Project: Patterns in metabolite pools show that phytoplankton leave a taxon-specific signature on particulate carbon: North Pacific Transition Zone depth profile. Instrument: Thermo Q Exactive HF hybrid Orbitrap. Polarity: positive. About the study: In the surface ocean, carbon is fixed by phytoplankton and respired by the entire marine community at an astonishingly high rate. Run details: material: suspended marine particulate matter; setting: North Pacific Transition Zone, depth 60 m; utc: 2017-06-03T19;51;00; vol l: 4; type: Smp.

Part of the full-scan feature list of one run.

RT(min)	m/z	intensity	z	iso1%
2.32	154.080	1.1e5	-	-
2.32	190.072	1.1e5	-	-
2.32	191.093	1.1e5	-	-
2.32	380.174	1.1e5	-	-
2.32	176.082	1.1e5	-	-
2.32	137.071	1.1e5	-	-
2.32	156.102	1.1e5	-	-
2.32	135.080	1.0e5	-	-
2.32	173.128	1.0e5	-	-
2.32	193.109	1.0e5	-	-
2.32	225.134	1.0e5	-	-
2.32	181.108	1.0e5	-	-
2.32	166.086	1.0e5	-	-
2.32	189.113	1.0e5	-	-
2.32	210.112	1.0e5	-	-
2.32	187.108	9.7e4	-	-
2.32	178.097	8.9e4	-	-
2.32	162.103	8.7e4	-	-
2.32	141.066	8.5e4	-	-
2.32	175.098	7.9e4	-	-
2.32	298.165	7.6e4	-	-
2.32	141.102	7.4e4	-	-
2.32	149.071	7.4e4	-	-
2.32	244.154	7.3e4	-	-
2.32	144.102	7.3e4	-	-
2.32	134.071	7.3e4	-	-
2.32	166.109	6.8e4	-	-
2.32	237.123	6.8e4	-	-
2.32	167.082	6.7e4	-	-
2.32	139.075	6.5e4	-	-
2.32	154.086	6.3e4	-	-
2.32	174.113	6.2e4	-	-
2.32	226.107	6.1e4	-	-
2.32	196.108	5.8e4	-	-
2.32	194.129	5.8e4	-	-
2.32	195.113	5.8e4	-	-
2.32	150.066	5.7e4	-	-
2.32	164.093	5.6e4	-	-
2.32	181.097	5.5e4	-	-
2.32	176.118	5.2e4	-	-
2.32	225.123	5.0e4	-	-
2.32	114.055	4.8e4	-	-
2.32	183.113	4.7e4	-	-
2.32	106.065	4.6e4	-	-
2.32	244.118	4.5e4	-	-
2.32	218.103	4.4e4	-	-
2.32	234.134	4.4e4	-	-
2.32	176.093	4.3e4	-	-
2.32	199.097	4.2e4	-	-
2.32	242.284	4.0e4	-	-
2.32	161.071	3.9e4	-	-
2.32	296.149	3.8e4	-	-
2.32	194.093	3.7e4	-	-
2.32	206.103	3.4e4	-	-
2.33	163.098	2.4e5	-	-
2.33	315.301	2.3e5	-	-
2.33	270.134	1.7e5	-	-
2.33	294.170	1.6e5	-	-
2.33	142.098	1.5e5	-	-
2.33	187.004	1.2e5	-	-
2.33	328.154	1.1e5	-	-
2.33	168.102	1.0e5	-	-
2.33	259.255	8.1e4	-	-
2.33	314.180	7.4e4	-	-
2.33	184.097	6.7e4	-	-
2.33	206.139	6.4e4	-	-
2.33	320.116	6.1e4	-	-
2.33	177.077	5.8e4	-	-
2.33	330.264	5.8e4	-	-
2.33	73.077	5.3e4	-	-
2.33	240.123	5.1e4	-	-
2.33	152.071	5.1e4	-	-
2.33	191.129	4.4e4	-	-
2.35	180.044	5.9e4	-	-
2.35	170.092	5.7e4	-	-
2.35	168.088	3.9e4	-	-
2.35	111.075	3.7e4	-	-
2.35	192.088	3.6e4	-	-
2.36	124.041	2.0e5	-	-
2.36	135.067	1.1e5	-	-
2.36	394.189	1.0e5	-	-
2.36	165.071	8.3e4	-	-
2.36	422.184	7.5e4	-	-
2.36	421.200	5.8e4	-	-
2.36	298.097	5.1e4	-	-
2.38	127.061	9.3e4	-	-
2.38	336.147	5.5e4	-	-
2.38	97.992	4.1e4	-	-
2.38	90.055	3.9e4	-	-
2.38	71.061	3.5e4	-	-
2.39	274.057	6.7e4	-	-
2.39	261.160	5.3e4	-	-
2.39	143.067	5.0e4	-	-
2.39	211.300	4.8e4	-	-
2.39	277.088	4.7e4	-	-
2.39	156.113	4.6e4	-	-
2.39	91.095	3.9e4	-	-
2.41	151.035	5.5e4	-	-
2.41	323.175	5.4e4	-	-
2.41	382.200	4.3e4	-	-
2.41	143.048	4.1e4	-	-
2.41	100.051	3.4e4	-	-
2.41	226.180	3.4e4	-	-
2.42	131.118	2.4e5	-	-
2.42	147.113	5.4e4	-	-
2.42	329.125	4.5e4	-	-
2.42	212.895	4.3e4	-	-
2.42	158.081	4.2e4	-	-
2.42	329.622	4.1e4	-	-
2.44	225.207	2.1e5	-	-
2.44	295.117	6.3e4	-	-
2.44	94.547	5.9e4	-	-
2.44	229.118	5.1e4	-	-
2.44	82.014	4.1e4	-	-
2.44	113.084	3.8e4	-	-
2.44	152.118	3.3e4	-	-
2.44	147.055	3.1e4	-	-
2.46	69.045	2.3e5	-	-
2.46	656.253	2.2e5	1	33
2.46	242.223	1.1e5	-	-
2.46	126.078	1.1e5	-	-
2.46	550.709	8.2e4	-	-
2.46	129.139	5.9e4	-	-
2.46	434.669	5.2e4	-	-
2.46	396.168	4.3e4	-	-
2.46	214.127	4.1e4	-	-
2.46	148.039	3.7e4	-	-
2.46	362.067	3.7e4	-	-
2.47	124.042	1.4e5	-	-
2.47	299.160	3.6e4	-	-
2.47	120.066	3.5e4	-	-
2.49	119.086	2.8e5	-	-
2.49	89.071	1.5e5	-	-
2.49	539.712	4.9e4	-	-
2.49	266.007	3.4e4	-	-
2.49	241.004	3.2e4	-	-
2.52	434.168	9.4e4	-	-
2.53	256.300	4.8e4	-	-
2.55	95.024	2.0e5	-	-
2.55	276.093	5.0e4	-	-
2.55	131.162	4.1e4	-	-
2.55	215.103	3.6e4	-	-
2.56	194.104	1.1e5	-	-
2.58	135.097	4.3e4	-	-
2.58	467.134	4.3e4	-	-
2.58	244.133	4.1e4	-	-
2.58	658.249	3.7e4	-	-
2.58	115.095	3.3e4	-	-
2.59	328.624	1.1e5	-	-
2.59	144.077	5.1e4	-	-
2.59	260.113	4.0e4	-	-
2.59	146.060	3.6e4	-	-
2.59	279.019	3.5e4	-	-
2.59	414.260	3.4e4	-	-
2.59	106.053	3.4e4	-	-
2.59	174.103	3.3e4	-	-
2.61	140.107	3.4e4	-	-
2.61	447.161	3.3e4	-	-
2.62	151.091	1.4e5	-	-
2.62	169.108	4.2e4	-	-
2.62	249.123	3.6e4	-	-
2.62	239.149	3.5e4	-	-
2.62	256.263	3.5e4	-	-
2.64	89.116	1.4e5	-	-
2.64	126.077	9.0e4	-	-
2.64	167.045	7.0e4	-	-
2.64	188.128	6.7e4	-	-
2.64	221.129	4.7e4	-	-
2.64	201.113	3.4e4	-	-
2.64	432.238	3.3e4	-	-
2.64	540.712	3.2e4	-	-
2.65	94.547	6.4e4	-	-
2.65	115.557	3.7e4	-	-
2.65	177.077	3.1e4	-	-
2.67	93.045	3.2e4	-	-
2.70	314.186	7.5e4	-	-
2.70	166.046	6.1e4	-	-
2.70	63.058	4.2e4	-	-
2.70	245.150	3.9e4	-	-
2.70	299.161	3.4e4	-	-
2.70	194.093	3.2e4	-	-
2.71	329.622	3.2e4	-	-
2.73	122.547	3.3e4	-	-
2.73	149.014	3.1e4	-	-
2.74	269.035	5.4e4	-	-
2.74	183.113	3.8e4	-	-
2.77	357.098	7.5e4	-	-
2.79	97.040	2.4e5	-	-
2.79	126.078	1.0e5	-	-
2.79	313.996	5.8e4	-	-
2.79	398.994	5.3e4	-	-
2.79	336.326	4.1e4	-	-
2.79	155.107	3.4e4	-	-
2.79	413.778	3.4e4	-	-
2.79	177.077	3.2e4	-	-
2.80	249.185	4.2e4	-	-
2.80	135.081	3.2e4	-	-
2.82	195.123	5.3e4	-	-
2.82	114.128	4.4e4	-	-
2.83	192.096	3.8e4	-	-
